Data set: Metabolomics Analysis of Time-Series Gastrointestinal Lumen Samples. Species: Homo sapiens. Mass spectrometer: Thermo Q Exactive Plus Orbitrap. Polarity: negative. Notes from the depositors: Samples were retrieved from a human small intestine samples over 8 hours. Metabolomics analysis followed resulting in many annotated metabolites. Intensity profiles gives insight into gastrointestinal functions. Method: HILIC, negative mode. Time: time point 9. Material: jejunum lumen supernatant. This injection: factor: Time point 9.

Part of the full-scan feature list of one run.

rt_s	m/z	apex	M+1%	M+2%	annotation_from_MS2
7	100.932	1.8e6	-	-
9	91.002	8.4e5	-	-
10	91.002	8.3e5	-	-
18	91.002	8.7e5	-	-
22	115.919	1.2e6	-	-
23	91.002	8.6e5	-	-
28	100.932	1.9e6	0	-
31	91.002	8.5e5	-	-
34	91.002	8.6e5	-	-
35	115.919	1.2e6	-	-
43	100.932	2.0e6	-	-
49	61.987	6.4e5	-	-
51	100.944	7.9e5	-	-
52	98.947	2.3e6	-	-
54	273.006	1.3e6	12	4
54	91.002	8.8e5	-	-
54	258.991	6.7e5	12	5	C9H7O7S-
55	257.011	6.9e5	11	5	C10H9O6S-
58	273.006	2.0e6	11	4
58	242.996	1.5e6	9	4
59	204.980	2.2e6	7	4	C6H5O6S-
59	203.001	1.6e6	7	4	C7H7O5S-
60	188.985	1.0e7	6	4	C6H5O5S-
62	283.027	1.9e6	13	5	C12H11O6S-
62	191.000	7.9e5	6	4
62	230.996	3.9e6	8	4	C8H7O6S-
62	270.991	1.7e6	10	5
63	459.095	5.0e6	20	3	C19H23O11S-
63	287.022	1.1e6	12	5	C11H11O7S-
63	378.100	9.7e5	18	4	C18H20NO6S-
63	240.980	8.2e5	-	-
63	112.984	6.9e5	3	-
63	239.128	6.4e5	15	-	C13H19O4-
63	245.011	2.1e6	9	4	C9H9O6S-
63	61.987	8.0e5	-	-
63	116.927	6.2e5	-	-
64	352.085	2.4e6	17	3	C16H18NO6S-
65	224.970	1.5e6	6	-	C5H5O8S-
65	401.089	7.7e5	19	-
66	148.075	3.2e6	10	-
66	91.002	9.1e5	-	-
66	187.005	9.0e5	8	4	C7H7O4S-
66	293.178	8.1e5	14	-	C14H29O4S-
66	172.990	1.7e6	6	4	C6H6O4S [M-H]-
66	201.065	1.6e6	10	-
67	313.118	1.5e7	17	2
67	329.113	1.4e7	19	2
67	365.089	1.7e6	18	33
67	136.075	6.8e5	7	-
68	126.903	2.2e6	-	-
68	138.018	1.2e6	7	-
68	222.936	6.6e5	-	-
68	265.147	2.8e6	12	5
68	230.996	9.8e5	8	4
69	157.899	2.6e6	-	-
69	178.879	2.1e6	2	41
69	199.880	8.4e5	-	-
70	121.028	1.1e6	-	-
71	293.175	9.7e5	17	-	C17H25O4-
71	190.964	1.0e6	6	5
72	317.032	3.1e6	13	4	C12H13O8S-
72	203.996	1.0e6	5	5	C6H6NO5S-
72	203.001	6.4e5	7	8	C7H7O5S-
72	270.991	1.4e6	10	4
72	364.996	2.2e6	16	4
72	135.043	1.5e6	9	-
73	192.980	6.0e6	6	4
73	339.264	1.6e6	21	3
74	222.990	6.9e5	7	4	C6H7O7S-
75	171.101	3.2e6	10	-
76	193.049	1.2e6	10	-
76	99.043	1.3e6	6	-
76	246.991	8.6e5	10	5	C8H7O7S-
76	403.105	8.0e5	17	-
77	233.011	8.2e6	9	4	C8H9O6S-
78	100.932	2.3e6	-	-
78	339.198	1.6e6	19	4
78	122.023	6.2e5	-	-
79	126.903	3.0e7	-	-
80	271.843	5.8e6	-	-
80	299.874	2.3e6	-	-
80	380.712	2.0e6	-	-
80	226.829	2.0e6	-	-
80	327.905	1.8e6	-	-
80	254.816	1.6e6	-	-
80	316.738	2.6e6	-	-
80	318.736	1.1e6	-	-
80	173.985	4.6e6	4	4
81	415.032	2.6e7	19	3
81	254.980	7.6e6	6	5	C6H7O9S-
81	91.002	9.5e5	-	-
81	325.183	8.2e6	20	4
82	112.984	1.9e7	2	-
82	246.007	7.5e6	8	4	C8H8NO6S-
83	311.167	1.3e7	18	4
83	68.994	3.2e6	-	-
83	227.055	2.3e6	11	-	C10H11O6-
83	417.084	2.0e6	19	-
83	188.001	1.4e6	7	4	C6H6NO4S-
83	91.002	9.5e5	-	-
83	127.038	6.9e5	7	-
83	367.157	1.0e6	21	-
84	297.152	5.4e6	17	5	C16H25O3S-
85	218.995	3.2e6	8	5	C7H7O6S-
85	244.003	1.8e6	21	-
85	242.175	1.3e7	14	1	C13H24NO3-
85	215.127	1.0e6	13	-
85	403.032	7.5e5	15	-
86	100.932	2.5e6	-	-
86	333.027	2.0e6	13	3	C12H13O9S-
86	195.028	1.6e6	10	-	C9H7O5-
86	185.044	1.5e6	7	-	C8H9O5-
86	115.919	8.0e5	-	-
86	144.922	6.5e5	-	-
87	157.049	1.0e6	7	-
87	137.023	6.4e5	9	-
88	228.159	2.4e6	12	-	C12H22NO3-
88	201.112	1.2e6	11	-	Sebacic acid, C10H18O4 [M-H]-
88	259.009	1.5e6	22	-
88	192.980	1.1e6	-	-	C5H5O6S-
89	187.096	1.5e7	10	-	Azelaic acid, C9H16O4 [M-H]-
89	258.007	1.2e6	-	-
90	230.011	2.4e8	8	4	C8H9NO5S [M-H]-
90	461.031	8.9e6	18	8	C16H17N2O10S2-
90	150.054	5.1e6	8	-
90	309.968	2.8e6	-	-	C8H8NO8S2-
90	447.058	2.3e6	20	2	C17H19O12S-
90	79.956	7.6e5	-	-
90	692.051	6.3e5	-	-
90	129.018	3.5e7	6	1
90	251.011	9.1e6	21	-
90	85.028	8.8e6	4	-
90	429.048	2.7e6	18	-	C17H17O11S-
90	173.080	2.1e6	8	-
90	503.031	1.2e6	18	-
90	214.143	1.1e6	-	-
90	139.005	8.4e5	-	-
90	252.008	6.3e5	-	-
90	260.022	1.3e7	9	-	C9H10NO6S-
90	377.068	4.6e6	19	-	C18H17O7S-
90	228.009	3.1e6	24	-
90	185.080	1.4e6	-	-
90	218.995	7.3e5	-	-
91	255.113	1.0e6	-	-
91	331.129	8.9e5	-	-
91	181.049	7.5e5	-	-
93	61.987	6.9e5	-	-
93	179.056	2.4e6	7	-	C7H7N4O2-
95	115.919	8.2e5	-	-
96	129.018	8.6e6	-	-
96	85.028	2.3e6	-	-
97	85.028	2.9e6	-	-
97	130.021	6.8e5	-	-
98	258.991	1.0e7	10	5	C9H7O7S-
98	85.028	4.5e6	-	-
99	129.018	2.1e7	6	-
99	115.002	2.7e6	-	-
101	71.012	1.2e6	-	-
101	129.018	2.2e7	0	-
101	173.080	8.3e5	9	-
101	115.002	5.8e6	-	-
101	91.002	8.6e5	-	-
102	115.002	7.6e6	4	-
102	71.012	1.4e6	-	-
104	230.011	3.0e7	9	4	C8H9NO5S [M-H]-
104	506.089	6.4e5	26	10
105	91.002	9.3e5	-	-
105	85.028	6.9e6	-	-
105	130.021	1.5e6	-	-
106	91.002	9.8e5	-	-
106	129.018	3.5e7	6	1
106	85.028	9.0e6	5	1
107	85.028	8.5e6	5	1
108	115.002	7.1e6	-	-
108	71.012	1.5e6	4	-
108	115.002	7.9e6	-	-
110	159.065	1.4e6	9	-
111	260.022	1.5e6	11	4	C9H10NO6S-
111	165.018	7.1e5	9	-
114	103.038	1.1e7	4	1
115	273.006	3.6e6	11	5	C10H9O7S-
117	91.002	9.1e5	-	-
118	219.050	4.1e6	9	2
118	209.021	1.2e6	7	35
119	144.922	6.4e5	-	-
119	100.932	2.2e6	-	-
122	115.919	9.5e5	-	-
124	115.919	9.1e5	-	-
124	144.922	6.3e5	-	-
125	115.919	1.1e6	-	-
126	179.033	1.4e6	10	-
127	171.028	1.6e6	8	1	C7H7O5-
128	61.987	2.3e6	-	-
128	61.987	2.9e6	-	-
128	131.033	8.9e5	6	-
130	61.987	9.8e6	-	-
130	61.987	1.1e7	-	-
131	61.987	1.9e7	-	-
132	61.987	2.0e7	-	-
132	145.049	7.0e5	-	-	C6H9O4-
132	61.987	2.0e7	-	-
133	61.987	2.1e7	-	-
133	145.049	2.2e6	7	1	C6H9O4-
134	61.987	2.1e7	-	-
134	251.011	6.8e5	21	-
135	115.919	6.4e5	-	-
136	61.987	2.3e7	-	-
136	146.964	1.4e6	-	-
136	243.898	9.6e5	-	-
136	115.919	8.2e5	-	-
137	61.987	2.2e7	0	-
137	91.002	8.9e5	-	-
138	61.987	2.2e7	-	-
138	225.062	5.0e6	9	1	C8H9N4O4-
139	61.987	1.4e7	-	-
142	115.919	1.1e6	-	-
143	89.023	6.9e5	4	-
144	219.050	1.3e6	9	2
147	161.044	1.2e6	-	-
147	115.919	1.1e6	-	-
149	144.922	6.3e5	-	-
150	161.044	3.1e6	7	1
150	115.919	9.5e5	-	-
151	193.049	9.1e5	11	-	C10H9O4-
152	100.932	2.4e6	-	-
152	199.060	1.3e7	10	1	C9H11O5-
154	100.932	2.2e6	-	-
157	115.919	1.2e6	-	-
158	144.922	6.3e5	-	-
158	219.050	2.6e6	9	2
158	209.021	7.8e5	8	32
159	115.919	1.2e6	-	-
162	144.922	6.2e5	-	-
163	115.919	1.2e6	-	-
165	144.922	6.2e5	-	-
169	131.033	1.2e6	-	-
171	144.922	6.8e5	-	-
171	113.023	6.3e5	-	-
173	144.922	7.7e5	-	-
174	131.033	1.1e7	6	1	C5H7O4-
174	113.023	1.9e6	5	-
174	87.044	1.2e6	5	-
174	89.023	8.1e5	-	-
174	157.013	6.7e5	8	-
174	257.066	1.0e6	11	13	C11H13O7-
174	91.002	9.1e5	-	-
175	230.012	9.9e5	12	5	C8H8NO5S-
175	144.922	7.9e5	-	-
175	191.072	4.3e7	6	1
175	190.075	1.1e7	6	25
175	199.060	2.6e6	9	-	C9H11O5-
175	258.019	2.4e6	22	-
175	231.930	1.5e6	-	-
175	130.049	7.1e5	7	-	C5H8NO3-
176	116.927	1.3e6	-	-
176	89.023	9.6e5	4	-
177	100.932	3.4e6	-	-
177	61.987	1.7e6	-	-
177	103.038	7.9e5	8	-
177	208.060	7.6e5	10	-	C10H10NO4-
179	61.987	1.6e6	-	-
180	115.919	1.0e6	-	-
181	144.922	7.7e5	-	-
181	133.990	7.5e5	3	5
182	124.039	2.5e6	7	-
182	178.049	2.4e6	9	-	C9H8NO3-
182	186.039	7.6e5	-	-
183	115.919	1.3e6	-	-
184	100.932	2.5e6	-	-
185	115.919	1.0e6	-	-
186	115.919	1.3e6	-	-
187	100.932	2.3e6	-	-
188	144.922	6.5e5	-	-
189	115.919	1.2e6	-	-
192	115.919	1.2e6	-	-
192	144.922	6.4e5	-	-
193	115.919	1.1e6	-	-
193	144.922	6.6e5	-	-
195	446.290	2.5e6	28	5
195	115.919	1.2e6	-	-
199	115.919	1.1e6	-	-
200	100.932	2.2e6	-	-
200	144.922	6.2e5	-	-
202	196.046	3.6e6	7	-
203	145.013	1.2e6	5	1
205	144.922	6.4e5	-	-
206	115.919	1.2e6	-	-
207	144.922	6.5e5	-	-
209	100.932	2.3e6	-	-
209	91.002	7.9e5	-	-
209	144.922	7.0e5	-	-
211	309.082	1.1e6	-	-
211	115.919	1.1e6	-	-
213	323.097	1.6e6	-	-
213	115.919	1.1e6	-	-
213	144.922	6.6e5	-	-
214	313.069	6.6e5	-	-
214	144.922	7.0e5	-	-
214	115.919	1.1e6	-	-
215	100.932	2.5e6	-	-
217	253.092	4.7e6	-	-
217	243.063	1.3e6	9	32
217	100.932	2.6e6	-	-
217	144.922	7.2e5	-	-
218	115.919	1.3e6	-	-
218	144.922	6.9e5	-	-
219	144.922	6.9e5	-	-
220	115.919	1.3e6	-	-
221	100.932	2.3e6	-	-
221	144.922	7.1e5	-	-
224	115.919	1.3e6	-	-
225	133.049	1.1e6	6	1	C5H9O4-
226	144.922	6.7e5	-	-
226	100.932	2.2e6	-	-
229	100.932	2.2e6	-	-
230	446.290	2.8e6	28	-
231	115.919	1.2e6	-	-
232	144.922	6.7e5	-	-
234	100.932	2.4e6	-	-
234	144.922	6.8e5	-	-
234	115.919	1.3e6	-	-
235	225.087	1.3e6	12	-	C10H13N2O4-
236	144.922	7.0e5	-	-
237	100.932	2.4e6	-	-
237	144.922	7.3e5	-	-
237	115.919	1.4e6	-	-
239	100.932	2.4e6	-	-
241	115.919	1.4e6	-	-
242	115.919	1.2e6	-	-
242	117.018	9.9e5	-	-
242	115.919	1.4e6	-	-
242	144.922	7.1e5	-	-
243	117.018	1.8e6	-	-
243	100.932	2.5e6	-	-
244	115.919	1.3e6	-	-
244	117.018	4.3e6	-	-
245	144.922	7.4e5	-	-
245	117.018	6.0e6	4	1
247	117.018	6.5e6	4	-
247	238.082	1.1e6	11	-	C10H12N3O4-
248	100.932	2.4e6	-	-
248	144.922	7.0e5	-	-
250	144.922	6.6e5	-	-
250	448.305	1.2e6	-	-	C26H42NO5-
250	115.919	1.3e6	-	-
251	100.932	2.2e6	-	-
252	115.919	1.3e6	-	-
253	144.922	6.4e5	-	-
255	115.919	1.3e6	-	-
256	144.922	6.2e5	-	-
257	115.919	1.1e6	-	-
260	89.023	1.0e6	-	-
260	115.919	1.1e6	-	-
261	100.932	2.0e6	-	-
261	185.021	6.2e5	-	-
261	89.023	1.0e6	-	-
262	115.919	1.1e6	-	-
263	100.932	1.7e6	-	-
264	100.932	1.8e6	-	-
267	100.932	1.7e6	-	-
269	195.051	1.3e7	8	-	C7H7N4O3-
269	391.111	1.1e6	15	3
269	89.023	9.4e5	-	-
269	80.915	8.9e5	-	-
271	78.917	5.7e6	-	-
271	274.978	1.5e6	8	97
271	80.915	8.9e6	-	-
272	78.917	1.1e7	-	-
272	100.932	1.2e6	-	-
273	180.841	6.8e5	-	-
273	80.915	1.2e7	-	-
273	78.917	1.1e7	-	-
273	178.843	7.2e5	-	-
274	80.915	1.2e7	-	-
274	91.002	9.4e5	-	-
274	89.023	8.5e5	5	3
274	222.764	7.8e5	-	-
275	528.231	5.2e6	29	96
276	80.915	6.6e6	-	-
276	78.917	6.3e6	-	-
277	89.023	7.7e5	-	-
277	482.293	1.0e6	31	2
277	91.002	9.8e5	-	-
277	112.076	9.0e5	-	-
280	100.932	1.1e6	-	-
280	91.002	1.0e6	-	-
282	225.087	7.8e5	12	-	C10H13N2O4-
283	231.931	1.2e6	-	-
283	91.002	9.3e5	-	-
285	91.002	9.3e5	-	-
287	91.002	9.4e5	-	-
287	89.023	1.2e6	-	-
288	100.932	8.0e5	-	-
288	89.023	1.2e6	-	-
291	112.076	1.5e6	-	-
291	897.619	1.6e6	44	-
291	448.305	1.4e8	29	5	C26H42NO5-
291	112.076	1.4e6	-	-
291	91.002	9.6e5	3	-
292	89.023	9.9e5	-	-
